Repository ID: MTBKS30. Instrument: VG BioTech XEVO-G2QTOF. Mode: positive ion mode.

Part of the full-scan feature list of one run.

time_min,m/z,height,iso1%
4.76,594.309,6.8e2,-
4.76,407.299,6.5e2,-
4.76,568.247,5.7e2,-
4.76,1080.479,1.3e3,-
4.76,913.400,9.8e2,-
4.76,405.286,7.3e2,-
4.76,1152.550,1.0e3,-
4.76,594.289,9.3e2,-
4.76,337.167,7.6e2,-
4.76,783.398,5.8e2,-
4.77,335.112,6.8e2,-
4.77,350.151,6.6e2,-
4.77,195.064,5.5e2,-
4.77,593.253,5.4e2,-
4.77,989.494,8.6e2,-
4.77,913.419,5.5e2,-
4.77,425.304,1.4e3,-
4.77,1226.619,8.6e2,36
4.77,303.233,7.5e2,-
4.77,404.185,6.7e2,-
4.77,443.319,6.1e2,-
4.77,325.111,5.7e2,-
4.77,181.158,5.4e2,-
4.78,459.221,1.4e3,-
4.78,501.232,1.1e3,-
4.78,451.252,6.6e2,-
4.78,215.130,6.1e2,-
4.78,187.060,5.4e2,-
4.78,1151.547,1.7e3,-
4.78,205.071,6.1e2,-
4.78,471.273,1.4e3,22
4.78,551.238,1.1e3,33
4.78,407.290,1.1e3,-
4.78,453.267,8.2e2,-
4.78,503.262,7.4e2,-
4.78,329.246,7.4e2,-
4.78,351.163,6.0e2,-
4.78,487.271,1.1e3,-
4.78,207.065,9.2e2,-
4.78,735.320,6.1e2,-
4.78,442.307,1.5e3,-
4.78,572.269,1.1e3,36
4.78,640.268,1.1e3,-
4.78,569.244,1.0e3,-
4.78,151.075,6.9e2,-
4.78,489.290,6.0e2,-
4.78,574.276,5.4e2,-
4.79,1225.609,1.4e3,-
4.79,639.380,7.4e2,55
4.79,624.401,6.0e2,-
4.79,170.088,5.7e2,-
4.79,1226.632,1.6e3,26
4.79,424.294,1.2e3,-
4.79,621.366,1.2e3,48
4.79,175.151,7.0e2,-
4.79,163.148,6.5e2,-
4.79,593.314,1.1e3,-
4.79,1225.644,7.8e2,-
4.79,639.370,7.5e2,-
4.79,299.166,7.3e2,-
4.79,572.259,8.0e2,-
4.80,607.259,9.3e2,-
4.80,613.309,8.7e2,-
4.80,187.096,6.3e2,-
4.80,197.118,8.6e2,-
4.80,1066.486,7.2e2,-
4.80,123.116,6.4e2,-
4.80,269.189,6.2e2,-
4.80,1248.670,6.0e2,-
4.80,721.339,5.4e2,-
4.80,215.128,1.5e3,-
4.80,424.302,8.5e2,-
4.80,425.298,7.8e2,-
4.80,570.249,7.5e2,-
4.80,627.275,6.5e2,-
4.80,612.324,1.8e3,-
4.81,593.304,1.2e3,-
4.81,501.230,6.8e2,-
4.81,1081.492,6.8e2,-
4.81,1262.636,5.6e2,-
4.81,205.071,6.2e2,-
4.81,572.277,1.0e3,-
4.81,461.238,7.9e2,-
4.81,281.153,7.4e2,-
4.81,442.300,1.4e3,-
4.81,572.270,8.5e2,-
4.82,1080.488,1.6e3,-
4.82,588.265,1.2e3,-
4.82,726.305,8.0e2,-
4.82,300.167,6.5e2,-
4.82,420.184,1.6e3,-
4.82,122.027,1.1e3,-
4.82,125.096,8.1e2,-
4.82,195.064,6.0e2,-
4.82,453.264,9.2e2,-
4.82,1066.500,6.5e2,-
4.82,738.349,6.2e2,-
4.83,588.260,1.2e3,-
4.83,987.480,8.5e2,-
4.83,502.277,6.5e2,-
4.83,739.329,6.4e2,-
4.83,187.059,5.7e2,-
4.83,502.264,1.7e3,-
4.83,111.019,5.6e2,-
4.83,1081.484,1.3e3,-
4.83,726.315,9.3e2,-
4.83,1080.463,1.2e3,-
4.83,737.315,1.2e3,-
4.83,545.243,1.1e3,-
4.83,737.345,1.2e3,-
4.83,158.961,6.2e2,-
4.84,787.321,1.4e3,-
4.84,345.243,1.0e3,-
4.84,738.358,6.1e2,-
4.84,574.274,1.5e3,-
4.84,423.304,1.1e3,-
4.84,453.257,5.9e2,-
4.84,504.270,5.6e2,-
4.84,1080.510,8.6e2,-
4.84,309.221,7.2e2,-
4.84,420.190,6.1e2,-
4.84,403.175,8.1e2,-
4.84,442.303,1.3e3,-
4.84,626.302,8.6e2,-
4.84,1066.522,7.6e2,-
4.84,609.281,6.0e2,-
4.85,594.309,1.1e3,-
4.85,424.292,8.0e2,-
4.85,585.348,6.0e2,-
4.85,505.292,5.4e2,-
4.85,621.364,1.3e3,-
4.85,604.354,9.7e2,-
4.85,207.137,5.9e2,-
4.85,137.095,9.8e2,-
4.85,738.325,6.3e2,-
4.85,1050.509,5.5e2,-
4.85,502.261,1.3e3,-
4.85,1082.524,1.1e3,68
4.85,1083.481,7.0e2,-
4.86,1082.499,1.7e3,-
4.86,499.180,8.3e2,-
4.86,136.117,5.7e2,-
4.86,590.288,1.9e3,-
4.86,505.278,1.3e3,-
4.86,626.292,5.7e2,-
4.86,915.420,1.5e3,51
4.86,1070.530,1.4e3,41
4.86,405.283,1.2e3,-
4.86,607.295,1.1e3,-
4.86,231.054,5.7e2,-
4.86,970.375,5.5e2,-
4.87,588.255,8.6e2,57
4.87,934.456,5.4e2,-
4.87,481.209,7.2e2,-
4.87,1048.509,5.9e2,-
4.87,505.285,1.2e3,-
4.87,740.351,8.0e2,-
4.87,608.267,6.1e2,-
4.87,590.267,1.3e3,-
4.87,481.198,6.3e2,-
4.87,120.088,5.8e2,-
4.87,1082.537,5.7e2,-
4.87,594.295,1.8e3,-
4.87,607.277,1.4e3,-
4.87,458.208,1.1e3,-
4.87,737.325,9.5e2,-
4.87,939.403,5.9e2,-
4.87,934.465,5.5e2,-
4.88,608.276,1.3e3,-
4.88,231.050,7.0e2,-
4.88,462.224,6.7e2,-
4.88,955.397,1.4e3,-
4.88,1070.516,1.3e3,-
4.88,971.359,9.0e2,-
4.88,574.277,6.6e2,-
4.88,916.416,5.9e2,-
4.88,1083.515,5.4e2,-
4.88,588.265,1.3e3,-
4.88,136.119,1.1e3,-
4.88,207.065,5.9e2,-
4.88,1066.481,1.0e3,-
4.88,1067.508,8.0e2,-
4.88,971.338,5.7e2,-
4.89,505.274,9.8e2,-
4.89,607.268,8.4e2,-
4.89,939.418,5.6e2,-
4.89,499.187,6.9e2,28
4.89,484.282,6.6e2,-
4.89,624.283,1.8e3,-
4.89,505.293,8.0e2,-
4.89,502.262,7.6e2,-
4.89,607.279,1.1e3,-
4.89,213.176,7.8e2,-
4.89,424.206,5.5e2,-
4.89,622.275,7.8e2,-
4.89,753.322,6.0e2,-
4.90,591.283,1.5e3,-
4.90,462.233,6.7e2,-
4.90,421.181,6.2e2,-
4.90,1069.503,5.7e2,-
4.90,737.322,7.4e2,-
4.90,487.268,6.8e2,-
4.90,919.451,5.6e2,-
4.90,594.304,1.1e3,-
4.90,607.292,7.8e2,-
4.90,622.265,7.4e2,-
4.90,549.208,6.3e2,-
4.90,426.314,6.1e2,-
4.90,301.180,5.9e2,-
4.90,405.271,1.4e3,-
4.90,484.276,7.1e2,-
4.90,339.108,1.6e3,-
4.90,173.153,6.1e2,-
4.90,443.323,5.5e2,-
4.91,563.248,1.5e3,-
4.91,563.257,1.2e3,-
4.91,545.241,6.7e2,-
4.91,207.136,6.3e2,-
4.91,565.224,5.9e2,-
4.91,567.220,8.4e2,44
4.91,623.371,5.4e2,-
4.91,346.244,1.4e3,-
4.92,547.202,1.2e3,25
4.92,585.234,9.5e2,-
4.92,207.138,7.1e2,-
4.92,753.333,7.0e2,-
4.92,291.206,6.3e2,-
4.92,281.227,1.2e3,-
4.92,605.377,6.2e2,-
4.92,253.189,5.4e2,-
4.92,269.190,1.0e3,-
4.92,469.262,9.7e2,44
4.92,563.248,9.4e2,-
4.92,549.218,8.7e2,-
4.92,725.303,1.0e3,37
4.92,469.255,9.1e2,-
4.92,487.272,8.0e2,-
4.92,311.236,6.9e2,-
4.92,425.164,6.0e2,-
4.92,300.239,5.5e2,-
4.92,449.234,5.4e2,-
4.92,251.179,1.8e3,25
4.92,594.299,1.1e3,-
4.92,989.499,1.0e3,-
4.92,591.279,1.0e3,-
4.92,502.267,6.4e2,-
4.92,467.249,5.6e2,-
4.92,622.273,5.4e2,-
4.93,407.293,1.7e3,-
4.93,205.071,7.3e2,-
4.93,439.282,6.1e2,-
4.93,329.247,1.3e3,-
4.93,585.345,1.2e3,-
4.93,157.158,1.0e3,-
4.93,565.210,9.3e2,-
4.93,567.227,8.0e2,-
4.93,783.413,6.0e2,-
4.93,291.211,1.1e3,25
4.93,387.269,8.5e2,-
4.93,622.368,8.3e2,-
4.93,461.240,7.4e2,-
4.93,787.317,7.1e2,-
4.93,425.170,5.4e2,-
4.93,621.357,1.3e3,-
4.93,594.294,7.3e2,32
4.93,460.316,1.4e3,-
4.93,461.225,8.3e2,-
4.93,449.229,7.2e2,-
4.93,990.495,6.5e2,55
4.94,467.241,6.6e2,-
4.94,443.315,1.3e3,34
4.94,317.249,7.9e2,-
4.94,547.193,7.9e2,-
4.94,205.067,6.5e2,-
4.95,989.484,6.0e2,-
4.95,619.349,5.8e2,-
4.95,1194.562,5.7e2,-
4.95,194.161,5.6e2,-
4.95,457.294,8.1e2,-
4.95,439.284,6.2e2,35
4.95,271.205,5.8e2,-
4.95,507.356,5.8e2,-
4.95,817.319,1.1e3,-
4.96,635.307,1.7e3,-
4.96,817.325,8.5e2,-
4.96,563.250,6.3e2,-
4.96,525.368,7.5e2,-
4.96,547.207,7.4e2,-
4.96,535.243,6.0e2,-
4.96,551.228,8.7e2,-
4.96,815.289,6.1e2,-
4.96,814.297,1.6e3,-
4.96,735.320,1.1e3,-
4.96,618.305,5.3e2,-
4.97,453.266,6.5e2,-
4.97,577.303,6.3e2,-
4.97,425.313,5.7e2,-
4.97,535.249,1.0e3,46
4.97,460.310,8.0e2,-
4.97,551.236,1.5e3,-
4.98,627.360,1.2e3,-
4.98,212.173,8.9e2,-
4.98,267.176,7.0e2,-
4.98,291.210,6.5e2,-
4.98,365.143,1.4e3,-
4.98,1263.630,5.8e2,-
4.98,576.302,1.7e3,-
4.98,285.629,1.4e3,-
4.98,756.329,6.4e2,42
4.98,281.222,5.6e2,-
4.98,737.331,1.5e3,-
4.98,789.410,1.3e3,-
4.98,990.400,1.2e3,-
4.98,1082.518,1.1e3,-
4.98,421.185,1.0e3,-
4.98,443.307,9.7e2,-
4.98,826.461,6.6e2,-
4.98,1469.710,8.3e2,-
4.98,646.389,6.3e2,-
4.98,990.433,6.3e2,-
4.98,1011.566,6.1e2,-
4.98,590.272,5.8e2,-
4.98,251.180,1.1e3,-
4.98,123.080,8.0e2,-
4.98,808.431,6.4e2,-
4.98,814.319,5.6e2,-
4.99,280.640,6.9e2,-
4.99,812.350,6.3e2,-
4.99,187.060,1.7e3,-
4.99,645.388,8.9e2,-
4.99,437.267,8.2e2,37
4.99,1247.562,6.9e2,87
4.99,122.027,6.8e2,-
4.99,592.277,6.2e2,-
4.99,814.280,6.0e2,-
4.99,294.636,1.0e3,57
4.99,553.254,7.3e2,-
4.99,536.235,6.2e2,-
4.99,310.227,6.1e2,-
4.99,576.315,5.7e2,-
4.99,269.189,5.7e2,-
4.99,145.050,5.6e2,-
4.99,205.071,1.9e3,-
4.99,635.328,8.5e2,-
4.99,1082.475,7.2e2,-
4.99,280.636,6.5e2,-
4.99,425.310,6.1e2,-
4.99,170.090,5.8e2,-
4.99,790.391,5.6e2,-
4.99,826.436,1.4e3,-
4.99,756.314,6.0e2,-
5.00,737.338,1.3e3,-
5.00,125.096,9.4e2,-
5.00,789.423,8.8e2,-
5.00,735.332,7.2e2,46
5.00,844.312,6.7e2,-
5.00,127.039,1.3e3,-
5.00,646.368,9.7e2,-
5.00,455.281,8.9e2,-
5.00,551.229,8.6e2,-
5.00,314.140,7.5e2,-
5.00,109.028,5.9e2,-
5.00,577.303,5.4e2,-
5.00,807.410,1.4e3,-
5.00,739.326,7.5e2,-
5.00,740.338,7.3e2,-
5.01,721.357,9.2e2,-
5.01,637.320,6.6e2,-
5.01,1468.713,1.3e3,-
5.01,553.253,8.6e2,36
5.01,425.304,7.5e2,-
5.01,781.370,5.7e2,-
5.01,637.295,5.6e2,-
5.01,578.310,5.6e2,-
5.01,783.391,5.5e2,-
5.01,723.347,8.0e2,-
5.01,437.275,6.7e2,-
5.01,592.303,9.2e2,-
5.01,299.238,7.7e2,-
5.02,567.235,1.9e3,-
5.02,590.271,1.0e3,-
5.02,460.324,6.3e2,-
5.02,251.177,8.0e2,-
5.02,421.269,7.1e2,-
5.02,844.293,6.7e2,-
5.02,722.336,7.1e2,-
5.02,457.295,1.9e3,36
5.02,826.445,5.4e2,-
5.03,439.283,1.2e3,-
5.03,844.310,6.6e2,-
5.03,735.308,6.0e2,-
5.03,574.286,8.8e2,-
5.03,723.361,9.1e2,-
5.03,567.230,8.5e2,39
5.03,783.383,7.3e2,-
5.04,591.283,1.0e3,-
5.04,421.277,6.7e2,-
5.04,191.144,1.8e3,-
5.04,721.349,1.1e3,-
5.04,422.199,1.1e3,-
